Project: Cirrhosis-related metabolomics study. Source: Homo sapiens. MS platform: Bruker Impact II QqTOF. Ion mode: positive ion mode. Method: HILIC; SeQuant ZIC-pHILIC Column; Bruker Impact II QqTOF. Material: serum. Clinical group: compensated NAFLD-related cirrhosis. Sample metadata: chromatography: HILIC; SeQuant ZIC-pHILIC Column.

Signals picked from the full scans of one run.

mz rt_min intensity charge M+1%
116.991 19.95 4.5e2 - -
277.020 19.96 5.0e2 - -
159.002 19.96 3.9e2 - -
159.002 19.97 3.9e2 - -
246.213 19.97 1.2e3 - -
116.991 20.00 4.7e2 - -
163.024 20.01 5.7e2 - -
305.975 20.02 4.8e2 - -
177.014 20.05 6.1e2 - -
315.240 20.05 8.1e2 - -
217.045 20.07 6.3e2 - -
125.075 20.07 5.4e2 - -
175.033 20.09 6.2e2 - -
132.107 20.12 6.3e2 - -
329.217 20.16 4.7e2 - -
177.013 20.17 5.0e2 - -
311.208 20.19 7.7e2 - -
315.239 20.19 6.4e2 - -
159.003 20.21 6.3e2 - -
277.022 20.21 4.5e2 - -
217.044 20.24 7.1e2 - -
125.076 20.26 6.9e2 - -
315.240 20.28 7.0e2 - -
128.076 20.28 4.4e2 - -
116.991 20.28 5.6e2 - -
305.975 20.30 5.6e2 - -
173.991 20.32 7.6e2 - -
175.034 20.32 6.2e2 - -
163.024 20.38 5.9e2 - -
175.033 20.38 5.4e2 - -
735.832 20.38 3.7e2 - -
217.046 20.39 5.1e2 - -
175.035 20.42 6.1e2 - -
177.014 20.44 4.8e2 - -
116.990 20.45 6.0e2 - -
246.213 20.46 8.8e2 - -
305.974 20.46 5.7e2 - -
311.208 20.46 7.5e2 - -
315.239 20.48 6.7e2 - -
329.220 20.50 5.1e2 - -
132.107 20.50 4.4e2 - -
116.991 20.52 4.8e2 - -
175.034 20.52 7.5e2 - -
163.023 20.55 4.7e2 - -
128.076 20.56 6.7e2 - -
329.220 20.58 5.1e2 - -
132.107 20.59 5.6e2 - -
175.035 20.59 5.0e2 - -
159.003 20.62 6.3e2 - -
163.024 20.65 5.5e2 - -
177.013 20.65 5.4e2 - -
305.974 20.66 6.3e2 - -
217.045 20.67 5.6e2 - -
125.076 20.69 7.1e2 - -
73.069 20.70 5.8e2 - -
329.217 20.71 5.4e2 - -
159.002 20.73 7.3e2 - -
305.976 20.76 6.8e2 - -
125.076 20.78 5.1e2 - -
163.025 20.79 4.2e2 - -
217.045 20.87 6.7e2 - -
315.240 20.89 8.4e2 - -
163.024 20.91 5.8e2 - -
116.991 20.91 4.8e2 - -
329.219 20.92 5.4e2 - -
125.076 20.97 5.4e2 - -
173.991 21.01 6.4e2 - -
125.077 21.04 5.5e2 - -
128.075 21.05 4.4e2 - -
177.013 21.05 5.8e2 - -
116.991 21.05 5.4e2 - -
159.002 21.05 7.5e2 - -
246.212 21.10 5.5e2 - -
177.013 21.21 4.4e2 - -
116.991 21.21 6.8e2 - -
126.059 21.23 5.2e2 - -
159.003 21.23 5.6e2 - -
173.991 21.23 5.5e2 - -
305.974 21.24 8.0e2 - -
128.076 21.25 4.9e2 - -
175.034 21.27 7.8e2 - -
86.100 21.27 3.5e2 - -
305.973 21.31 7.5e2 - -
159.003 21.32 4.4e2 - -
125.077 21.33 5.7e2 - -
246.213 21.34 7.2e2 - -
82.031 21.34 7.1e2 - -
140.074 21.35 6.9e2 - -
315.238 21.35 5.6e2 - -
173.991 21.35 5.2e2 - -
177.014 21.37 5.8e2 - -
132.108 21.37 5.1e2 - -
163.024 21.38 5.4e2 - -
315.241 21.39 5.1e2 - -
277.021 21.41 4.6e2 - -
140.074 21.43 7.4e2 - -
125.076 21.43 5.0e2 - -
128.075 21.44 5.3e2 - -
329.216 21.48 6.0e2 - -
172.996 21.49 3.8e2 - -
315.238 21.53 7.3e2 - -
305.973 21.54 5.9e2 - -
175.033 21.56 5.5e2 - -
159.002 21.58 7.7e2 - -
246.213 21.59 6.8e2 - -
128.076 21.61 6.2e2 - -
73.069 21.61 5.0e2 - -
329.220 21.61 5.1e2 - -
305.971 21.62 4.7e2 - -
163.024 21.63 7.3e2 - -
305.971 21.65 4.7e2 - -
177.013 21.66 6.3e2 - -
116.991 21.66 5.6e2 - -
173.991 21.66 6.5e2 - -
125.076 21.67 6.1e2 - -
175.034 21.68 8.1e2 - -
132.108 21.68 4.4e2 - -
140.074 21.69 6.3e2 - -
217.045 21.71 8.0e2 - -
177.015 21.75 5.0e2 - -
329.218 21.75 4.9e2 - -
82.030 21.75 1.0e3 - -
235.055 21.77 4.9e2 - -
125.076 21.82 6.6e2 - -
128.076 21.82 5.3e2 - -
82.030 21.84 6.2e2 - -
177.013 21.87 5.5e2 - -
329.220 21.87 4.9e2 - -
219.059 21.89 4.6e2 - -
116.990 21.93 5.5e2 - -
128.076 21.98 5.4e2 - -
315.239 21.99 8.8e2 - -
125.076 22.00 6.0e2 - -
116.990 22.00 5.7e2 - -
172.996 22.02 3.8e2 - -
126.061 22.04 4.4e2 - -
177.013 22.04 4.3e2 - -
217.045 22.05 1.0e3 - -
173.990 22.08 6.8e2 - -
82.031 22.11 9.6e2 - -
125.076 22.21 5.2e2 - -
177.012 22.21 5.6e2 - -
116.991 22.22 5.4e2 - -
140.074 22.29 5.2e2 - -
132.107 22.30 5.9e2 - -
143.059 22.30 4.3e2 - -
173.991 22.35 5.8e2 - -
159.002 22.37 9.3e2 - -
177.013 22.37 6.5e2 - -
82.031 22.42 7.8e2 - -
163.024 22.42 7.0e2 - -
177.012 22.45 5.5e2 - -
173.991 22.50 7.3e2 - -
125.076 22.53 5.8e2 - -
140.074 22.56 5.1e2 - -
126.060 22.57 4.1e2 - -
177.013 22.57 6.0e2 - -
329.218 22.58 7.6e2 - -
132.107 22.58 4.7e2 - -
128.076 22.60 6.8e2 - -
246.213 22.64 5.2e2 - -
132.107 22.70 4.9e2 - -
235.056 22.73 5.3e2 - -
128.076 22.76 5.7e2 - -
163.024 22.77 7.7e2 - -
329.218 22.78 6.0e2 - -
125.076 22.79 5.7e2 - -
116.991 22.79 5.3e2 - -
315.239 22.81 1.0e3 - -
82.030 22.83 7.0e2 - -
329.216 22.83 7.3e2 - -
173.991 22.84 5.3e2 - -
132.107 22.86 5.5e2 - -
125.076 22.91 6.3e2 - -
217.045 22.92 7.6e2 - -
173.992 22.94 6.8e2 - -
143.060 22.95 5.8e2 - -
86.101 22.95 5.7e2 - -
140.074 22.96 5.2e2 - -
73.068 22.96 4.6e2 - -
177.013 22.96 6.3e2 - -
82.030 22.98 7.6e2 - -
163.023 22.99 6.6e2 - -
172.996 23.00 5.3e2 - -
125.076 23.03 4.8e2 - -
329.219 23.04 6.0e2 - -
177.014 23.04 6.8e2 - -
305.974 23.06 9.3e2 - -
173.990 23.11 6.1e2 - -
128.076 23.12 6.0e2 - -
73.069 23.13 5.6e2 - -
163.024 23.17 6.6e2 - -
173.991 23.18 7.2e2 - -
125.076 23.18 5.2e2 - -
116.991 23.21 4.7e2 - -
73.069 23.23 6.6e2 - -
219.060 23.24 5.0e2 - -
132.107 23.25 5.2e2 - -
163.024 23.26 6.9e2 - -
82.030 23.26 7.3e2 - -
